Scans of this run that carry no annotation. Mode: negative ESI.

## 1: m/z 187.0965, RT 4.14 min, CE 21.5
mz = [187.097, 125.096, 113.925, 159.893, 98.938, 97.930, 99.924, 158.892, 142.929]
relInt = [100, 51, 25, 10, 9, 7, 7, 7, 5]

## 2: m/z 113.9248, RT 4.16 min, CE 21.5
mz = [113.925, 68.994, 69.997, 97.930]
relInt = [100, 20, 17, 11]

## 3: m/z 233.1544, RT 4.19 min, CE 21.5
mz = [233.154, 70.055, 97.010, 54.044]
relInt = [100, 19, 2, 2]

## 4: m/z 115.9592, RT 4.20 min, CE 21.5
mz = [99.924, 69.861]
relInt = [100, 29]

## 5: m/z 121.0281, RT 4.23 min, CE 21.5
mz = [121.028, 70.814, 91.349, 59.860, 102.637, 78.532, 97.271, 55.646]
relInt = [100, 28, 6, 5, 5, 5, 5, 5]

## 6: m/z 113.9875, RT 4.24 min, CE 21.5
mz = [68.994, 69.998, 97.930, 113.988]
relInt = [100, 79, 56, 16]

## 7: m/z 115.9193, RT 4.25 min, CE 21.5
mz = [115.919, 99.924]
relInt = [100, 9]

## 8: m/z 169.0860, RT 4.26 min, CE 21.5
mz = [125.096, 169.086, 134.893, 60.092, 88.975, 79.884]
relInt = [100, 41, 10, 9, 9, 8]

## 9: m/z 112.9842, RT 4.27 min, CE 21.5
mz = [68.994, 112.984]
relInt = [100, 11]

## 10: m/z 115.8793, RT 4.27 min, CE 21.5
mz = [99.924, 115.877]
relInt = [100, 8]

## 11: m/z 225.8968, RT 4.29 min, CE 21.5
mz = [71.228, 71.232, 61.748, 56.752]
relInt = [100, 55, 25, 22]

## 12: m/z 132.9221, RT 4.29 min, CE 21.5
mz = [115.919, 132.922, 100.932, 116.919]
relInt = [100, 20, 7, 5]

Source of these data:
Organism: Solanum lycopersicum
Acquired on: Thermo Q Exactive Plus Orbitrap
Sample: extract: isopropanol/chloroform/methanol lipid extraction; method: C30 reversed phase, negative mode; material: roots; treatment: control (no waterlogging); strain: Moneymaker
Data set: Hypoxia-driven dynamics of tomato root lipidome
